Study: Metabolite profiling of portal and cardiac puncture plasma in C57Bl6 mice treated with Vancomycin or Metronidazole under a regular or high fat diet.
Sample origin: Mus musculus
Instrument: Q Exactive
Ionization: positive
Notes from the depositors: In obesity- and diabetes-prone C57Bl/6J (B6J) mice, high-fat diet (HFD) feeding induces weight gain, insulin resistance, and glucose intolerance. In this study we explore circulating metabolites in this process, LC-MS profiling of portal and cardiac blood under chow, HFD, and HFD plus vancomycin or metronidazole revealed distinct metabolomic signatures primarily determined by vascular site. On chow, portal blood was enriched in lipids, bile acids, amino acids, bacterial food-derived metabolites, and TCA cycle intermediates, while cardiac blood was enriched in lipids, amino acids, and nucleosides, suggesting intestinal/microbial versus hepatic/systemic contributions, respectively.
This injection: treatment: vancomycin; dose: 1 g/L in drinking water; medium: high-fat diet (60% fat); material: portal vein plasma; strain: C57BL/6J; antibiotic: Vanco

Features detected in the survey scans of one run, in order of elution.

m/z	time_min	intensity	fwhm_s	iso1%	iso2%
130.158	5.36	9.1e5	3	-	-
675.469	5.36	2.7e5	6	-	-
74.096	5.36	2.8e6	2	-	-
211.042	5.37	2.2e5	9	-	-
83.060	5.38	9.5e5	15	-	-
245.073	5.38	2.1e5	6	-	-
566.396	5.38	1.9e5	7	-	-
173.077	5.38	2.0e5	20	-	-
140.999	5.39	4.5e5	72	-	-
220.062	5.39	3.3e5	7	-	-
244.060	5.39	2.0e5	4	-	-
190.049	5.40	1.5e6	3	-	-
527.399	5.40	1.8e5	3	26	-
130.049	5.40	1.7e5	8	-	-
296.043	5.41	2.5e5	16	-	-
215.092	5.41	1.7e6	77	-	-
122.026	5.42	2.6e5	5	-	-
646.450	5.42	2.6e5	8	76	-
727.005	5.42	1.7e5	6	-	-
617.930	5.42	1.6e5	7	-	-
219.009	5.42	7.1e5	5	-	-
144.008	5.42	3.5e5	5	-	-
223.964	5.42	3.3e5	5	-	-
130.158	5.43	9.0e5	1	-	-
80.020	5.43	8.3e5	3	-	-
120.011	5.44	5.6e5	5	-	-
183.112	5.44	3.5e5	4	11	-
173.127	5.44	2.6e5	5	7	-
323.001	5.44	2.0e5	4	-	-
74.096	5.46	2.6e6	2	-	-
181.052	5.46	1.0e6	5	-	-
226.109	5.46	3.9e5	5	9	-
312.128	5.46	8.3e5	4	15	-
155.053	5.46	3.0e5	4	-	-
708.141	5.46	1.7e6	4	39	16
180.087	5.46	1.9e5	5	-	-
451.154	5.47	3.1e5	3	26	-
112.050	5.47	3.0e5	5	-	-
617.429	5.47	2.6e5	7	-	-
697.482	5.47	2.5e5	6	61	-
126.054	5.47	1.8e5	48	-	-
138.054	5.47	1.8e5	13	-	-
222.096	5.47	9.8e5	13	-	-
248.062	5.47	2.7e5	4	-	-
226.081	5.48	1.7e6	5	9	-
214.078	5.48	1.6e5	40	-	-
140.106	5.49	2.4e5	13	-	-
774.535	5.49	1.0e6	3	49	-
780.581	5.49	7.8e5	9	51	-
81.025	5.49	1.7e5	1	-	-
668.463	5.50	1.9e5	6	41	-
151.096	5.52	7.6e5	70	-	-
788.514	5.52	2.0e5	4	46	-
344.225	5.54	1.8e6	6	15	3
790.530	5.54	1.7e6	3	47	-
549.413	5.54	1.8e5	4	59	-
792.546	5.54	2.0e6	3	47	22
327.199	5.55	2.2e5	6	20	-
724.521	5.55	2.8e6	3	45	-
778.567	5.55	2.7e6	4	46	-
360.336	5.55	9.7e5	4	-	-
205.067	5.55	1.3e6	8	8	-
244.077	5.56	1.6e6	8	8	-
80.024	5.56	1.4e6	1	-	-
362.333	5.56	3.3e5	4	28	-
136.061	5.56	2.8e5	4	-	-
361.340	5.56	2.4e5	3	-	-
387.355	5.56	1.9e5	4	26	-
388.391	5.57	1.1e6	3	30	-
385.086	5.57	2.5e6	4	19	8
428.246	5.57	2.9e5	9	-	-
85.393	5.57	2.5e5	3	-	-
754.567	5.58	1.8e6	3	53	18
782.598	5.58	7.7e5	5	48	18
267.153	5.58	6.4e5	7	13	-
186.075	5.58	3.3e5	13	-	-
84.945	5.58	2.4e5	3	-	-
554.474	5.58	1.9e5	4	-	-
750.536	5.59	1.7e6	4	44	-
728.552	5.59	9.2e5	3	37	-
762.499	5.59	2.1e5	3	-	-
332.307	5.60	2.9e5	6	24	28
738.500	5.60	2.4e5	3	42	-
204.085	5.60	1.2e6	14	-	-
726.536	5.60	5.8e5	4	44	-
474.203	5.60	2.2e5	4	30	-
342.370	5.60	1.9e5	3	-	-
80.024	5.61	1.5e6	6	-	-
771.560	5.61	2.2e5	6	-	-
700.521	5.62	8.7e5	3	45	-
702.536	5.62	3.7e5	3	-	-
745.492	5.63	3.0e5	3	46	-
307.163	5.63	2.0e5	3	18	-
276.068	5.63	4.4e5	4	12	-
526.444	5.63	3.0e5	3	31	-
82.726	5.63	2.0e5	1	-	-
742.532	5.63	2.9e6	3	42	-
366.289	5.63	5.6e5	4	-	-
368.286	5.63	1.7e5	4	31	-
758.597	5.64	5.1e5	3	51	-
185.127	5.66	8.4e5	4	12	-
581.329	5.66	2.3e5	3	-	-
516.298	5.66	2.3e5	7	-	-
730.568	5.66	1.5e6	3	49	-
732.582	5.66	6.0e5	3	40	15
173.091	5.66	3.0e5	4	-	-
130.158	5.67	8.6e5	4	-	-
714.500	5.67	1.9e5	4	42	-
760.612	5.67	1.9e5	5	59	11
428.186	5.67	1.9e5	4	-	-
226.142	5.67	3.9e5	7	18	-
677.241	5.67	3.2e5	6	-	-
571.424	5.67	2.1e5	3	26	-
270.313	5.69	4.2e5	4	21	-
704.552	5.69	2.7e5	3	49	-
348.323	5.69	1.8e5	7	-	-
83.060	5.71	7.0e5	5	-	-
340.355	5.71	1.3e6	6	24	3
254.158	5.71	2.8e5	13	-	-
171.148	5.72	5.0e5	66	-	-
162.075	5.72	4.2e5	1	-	-
203.051	5.72	3.5e5	1	-	-
335.092	5.72	2.6e5	5	-	-
114.065	5.72	2.5e5	1	-	-
342.137	5.72	2.2e5	1	-	-
180.086	5.72	2.2e5	1	-	-
118.085	5.72	1.7e5	2	-	-
374.339	5.72	3.5e5	4	28	-
262.178	5.72	3.1e5	6	18	-
533.322	5.73	3.5e5	2	34	-
480.275	5.73	2.4e5	2	28	-
361.271	5.74	3.6e5	4	30	-
621.298	5.74	1.9e5	3	32	-
468.438	5.75	4.3e5	3	37	-
157.060	5.75	1.1e6	4	7	-
368.422	5.78	2.3e6	3	26	3
299.159	5.78	3.0e5	3	15	-
347.311	5.78	3.4e5	4	-	-
440.407	5.79	8.1e5	3	29	4
314.339	5.79	1.7e5	4	22	-
346.308	5.79	1.5e6	4	-	-
112.050	5.80	5.6e5	3	5	-
258.106	5.80	4.6e5	5	13	-
79.018	5.80	3.7e5	5	-	-
286.308	5.80	2.2e5	3	20	-
516.191	5.80	8.6e5	5	29	4
615.174	5.80	4.0e5	3	-	-
312.323	5.80	3.2e5	6	-	-
173.091	5.81	5.7e5	5	7	-
166.071	5.82	1.0e6	1	-	-
228.267	5.82	9.2e5	5	19	-
342.370	5.82	8.7e5	5	-	-
79.019	5.82	3.2e5	5	-	-
593.437	5.82	1.9e5	4	37	-
533.322	5.82	2.0e5	4	-	-
139.049	5.83	3.2e5	2	-	-
340.391	5.83	4.6e5	3	28	-
343.374	5.83	2.1e5	5	-	-
372.240	5.83	1.7e5	3	25	-
388.251	5.84	1.5e6	5	18	4
185.063	5.84	1.6e5	3	-	-
102.127	5.84	6.4e5	24	-	-
83.060	5.84	6.0e5	7	-	-
166.071	5.86	2.7e6	3	7	-
188.053	5.86	2.9e5	3	-	-
603.289	5.86	2.1e5	3	23	-
358.225	5.86	1.8e5	3	27	-
500.303	5.86	1.8e5	7	25	-
258.277	5.86	9.4e5	3	15	-
139.049	5.86	7.8e5	4	8	-
337.209	5.86	1.9e5	3	23	-
214.084	5.87	2.7e5	1	-	-
472.272	5.87	7.2e5	7	-	-
312.360	5.87	4.8e5	3	25	-
186.221	5.88	2.7e5	9	-	-
242.282	5.88	2.5e5	4	18	-
203.051	5.88	2.5e5	5	-	-
173.077	5.88	2.1e5	21	-	-
300.287	5.88	2.8e5	4	-	-
277.087	5.88	1.9e5	5	13	-
328.318	5.89	1.7e5	4	26	-
200.236	5.89	9.5e5	4	15	-
244.077	5.89	6.6e5	5	9	-
169.075	5.89	3.9e5	3	12	-
318.276	5.89	2.7e5	5	21	-
182.984	5.90	1.5e6	2	3	15
141.958	5.90	5.5e5	2	-	-
172.955	5.90	2.6e5	1	-	-
159.968	5.90	1.9e5	2	-	-
79.018	5.90	2.7e5	4	-	-
430.386	5.91	1.2e6	3	27	5
314.339	5.91	1.8e5	7	-	-
348.323	5.92	5.9e5	5	29	-
212.117	5.92	4.9e5	4	16	-
400.375	5.92	2.4e6	3	25	4
570.116	5.92	1.7e6	3	27	-
226.142	5.92	5.3e5	6	-	-
245.184	5.92	4.8e5	5	15	-
246.093	5.92	2.2e5	4	-	-
572.110	5.93	2.0e5	3	39	-
398.360	5.94	8.6e5	3	26	-
80.024	5.94	8.5e5	2	-	-
284.329	5.94	5.7e5	3	-	-
122.096	5.94	3.5e5	65	-	-
323.194	5.94	2.5e5	3	-	-
230.246	5.95	1.8e6	3	14	-
386.360	5.95	2.5e5	3	29	-
560.324	5.95	1.8e5	6	-	-
216.031	5.95	1.3e6	5	9	-
331.036	5.95	6.3e5	5	13	-
615.450	5.96	2.1e5	3	74	-
369.136	5.96	1.8e5	3	17	-
446.344	5.96	2.0e5	3	31	-
182.047	5.96	2.0e5	4	-	-
231.169	5.96	1.0e6	5	13	-
224.111	5.96	2.5e5	5	-	-
402.355	5.97	9.3e5	3	24	6
278.246	5.97	1.9e5	3	27	-
372.344	5.98	2.7e6	3	25	3
81.016	5.98	1.8e6	3	-	-
172.205	5.98	2.4e5	3	12	-
339.204	5.99	5.0e5	4	27	-
150.054	5.99	2.4e5	3	-	-
314.303	5.99	2.4e5	3	25	-
218.047	6.00	1.4e6	4	8	-
83.060	6.00	5.8e5	14	5	-
143.153	6.00	2.3e5	30	-	-
509.157	6.00	6.1e5	3	24	6
217.153	6.02	1.7e6	6	-	-
282.046	6.02	2.0e5	3	-	-
130.153	6.03	3.6e5	2	-	-
630.164	6.03	3.1e5	2	26	-
463.813	6.04	7.9e5	3	19	-
469.806	6.04	7.5e5	3	17	-
584.287	6.04	1.7e5	3	32	-
465.811	6.04	2.2e6	3	12	105
353.219	6.04	2.0e6	3	22	4
81.016	6.04	1.6e6	2	-	-
202.215	6.04	6.0e5	3	22	-
186.221	6.04	4.7e5	3	-	-
506.838	6.04	2.8e5	3	-	-
182.189	6.04	2.7e5	4	-	-
508.835	6.04	2.2e5	3	-	-
218.156	6.04	1.9e5	5	-	-
103.053	6.04	1.8e5	2	-	-
344.313	6.04	5.3e5	3	22	-
391.071	6.04	2.6e5	3	29	-
625.546	6.04	2.3e5	3	42	-
262.036	6.04	2.1e5	5	-	-
96.769	6.05	3.7e5	3	-	-
145.169	6.05	2.6e5	39	-	-
195.148	6.05	1.7e5	3	-	-
139.020	6.05	2.8e5	3	-	-
409.063	6.06	1.1e6	3	20	9
773.154	6.06	8.4e5	2	37	-
163.132	6.06	6.8e5	71	-	-
100.075	6.06	2.9e5	70	-	-
306.240	6.06	2.3e5	3	-	-
611.530	6.06	2.1e5	3	44	-
231.115	6.06	6.7e5	59	-	-
425.037	6.06	4.0e5	4	30	11
637.462	6.07	2.5e5	4	59	-
198.184	6.07	4.7e5	72	-	-
302.212	6.08	2.9e6	3	15	5
245.073	6.08	5.6e5	5	-	-
285.186	6.08	2.3e5	2	-	-
246.093	6.08	1.8e5	4	-	-
135.101	6.08	2.5e5	66	-	-
144.981	6.09	2.2e6	22	-	-
146.979	6.09	1.4e6	21	-	-
228.267	6.09	1.9e6	3	15	-
250.078	6.09	1.3e6	5	10	-
87.055	6.09	2.7e5	8	-	-
432.277	6.10	1.3e6	5	22	5
102.127	6.10	8.2e5	7	-	-
202.052	6.10	6.2e5	4	8	-
300.197	6.11	2.0e6	3	19	4
430.227	6.11	4.0e5	3	21	-
80.024	6.12	6.6e5	1	-	-
628.323	6.12	3.4e5	4	35	11
477.167	6.12	3.0e5	3	27	-
81.017	6.13	1.5e6	7	-	-
228.096	6.13	1.2e6	4	11	-
254.210	6.13	7.5e5	3	17	-
274.089	6.13	5.6e5	4	15	5
83.060	6.13	5.0e5	2	-	-
101.070	6.13	4.5e5	18	-	-
118.085	6.13	3.6e5	3	7	-
300.287	6.13	3.4e5	4	18	-
206.080	6.14	3.8e5	4	14	-
136.075	6.14	3.2e5	4	-	-
521.254	6.14	2.4e5	5	22	-
79.018	6.14	1.9e5	4	-	-
173.106	6.14	5.0e5	3	14	-
516.298	6.15	1.3e6	6	23	5
80.024	6.15	6.1e5	1	-	-
124.086	6.15	5.2e5	27	6	-
245.087	6.15	4.6e5	4	-	-
173.077	6.15	3.8e5	5	-	-
292.225	6.15	2.0e5	3	19	-
276.197	6.15	3.5e5	3	16	-
139.122	6.15	2.9e5	34	-	-
124.075	6.16	3.0e5	3	-	-
544.330	6.16	1.9e5	5	33	-
102.127	6.16	9.9e5	5	7	-
171.184	6.16	3.6e5	28	14	-
195.115	6.16	1.7e5	2	-	-
167.153	6.16	1.6e5	24	-	-
86.059	6.17	8.0e5	2	5	-
132.047	6.17	2.3e5	2	-	-
100.111	6.17	1.9e5	38	-	-
604.349	6.17	1.9e5	3	-	-
365.102	6.18	9.1e5	2	14	-
144.174	6.18	4.3e5	2	13	-
391.281	6.18	2.2e5	60	-	-
275.184	6.18	1.8e5	2	-	-
232.062	6.18	1.6e6	3	-	-
81.016	6.18	1.1e6	2	-	-
245.063	6.18	2.0e5	1	-	-
343.120	6.19	1.4e6	3	-	-
204.003	6.19	5.1e5	2	-	-
203.969	6.19	4.5e5	2	-	-
217.103	6.19	2.8e5	1	-	-
274.181	6.19	1.4e6	3	-	-
83.060	6.19	5.8e5	4	-	-
247.079	6.19	5.4e5	1	-	-
79.022	6.19	5.2e5	1	-	-
286.152	6.19	4.8e5	2	-	-
189.122	6.19	3.7e5	2	-	-
543.237	6.20	2.9e6	3	28	-
167.015	6.20	2.2e6	1	-	-
204.090	6.20	1.3e6	2	-	-
204.126	6.20	6.9e5	1	-	-
369.381	6.20	6.3e5	3	-	-
171.075	6.20	5.8e5	1	-	-
127.072	6.20	5.1e5	2	-	-
354.135	6.20	6.8e5	3	-	-
230.043	6.22	1.9e6	5	-	-
78.045	6.22	1.8e6	2	-	-
159.966	6.22	1.8e6	2	-	-
77.037	6.23	2.8e6	2	-	-
118.064	6.23	2.3e6	3	-	-
144.080	6.23	1.9e6	2	-	-
91.053	6.24	1.1e6	5	-	-
408.243	6.24	1.0e6	3	-	-
160.026	6.24	8.8e5	4	-	-
533.213	6.24	8.7e5	4	-	-
159.908	6.24	6.3e5	4	-	-
107.048	6.25	9.8e5	3	-	-
639.884	6.25	2.1e6	2	-	-
208.042	6.25	2.0e6	4	-	-
78.045	6.25	1.3e6	1	-	-
123.060	6.25	1.2e6	4	-	-
159.968	6.25	2.0e6	3	-	-
246.071	6.25	1.1e6	4	-	-
408.236	6.25	1.1e6	2	-	-
77.037	6.26	1.3e6	2	-	-
332.060	6.27	1.9e6	3	-	-
639.874	6.28	1.0e6	2	-	-
127.019	6.28	1.2e6	4	-	-
248.166	6.29	1.1e6	2	-	-
751.087	6.29	6.9e5	1	-	-
127.021	6.29	2.4e6	3	-	-
398.030	6.29	1.9e6	5	-	-
773.069	6.29	9.7e5	2	-	-
143.048	6.30	8.6e5	2	-	-
146.979	6.30	5.4e5	6	-	-
523.045	6.30	1.5e6	3	-	-
333.124	6.30	5.9e5	2	-	-
80.024	6.30	4.7e5	4	-	-
252.033	6.30	4.4e5	2	-	-
159.969	6.30	3.8e5	2	-	-
96.371	6.30	1.7e5	2	-	-
129.020	6.31	3.1e5	2	-	-
112.050	6.31	2.6e5	2	-	-
111.091	6.31	2.6e5	2	-	-
400.026	6.31	2.5e5	2	-	-
648.057	6.31	2.5e5	1	-	-
81.017	6.32	1.1e6	19	-	-
130.158	6.32	9.5e5	8	-	-
145.169	6.32	3.2e5	10	-	-
195.122	6.32	9.4e5	17	-	-
286.272	6.32	5.5e5	3	12	-
319.109	6.32	4.4e5	3	-	-
168.122	6.32	1.8e5	1	-	-
153.109	6.33	3.8e5	3	-	-
144.981	6.33	8.3e5	7	-	-
204.066	6.33	2.4e5	2	-	-
230.063	6.33	1.9e5	8	-	-
467.294	6.33	1.9e5	2	-	-
139.122	6.34	5.4e5	10	-	-
341.081	6.34	2.5e5	3	-	-
142.158	6.34	1.7e5	3	-	-
169.985	6.34	1.1e6	3	-	-
173.164	6.34	9.8e5	3	-	-
257.093	6.34	3.9e5	2	-	-
240.179	6.34	2.8e5	3	-	-
199.041	6.34	2.8e5	3	-	-
524.271	6.34	2.8e5	1	-	-
123.091	6.34	2.5e5	2	-	-
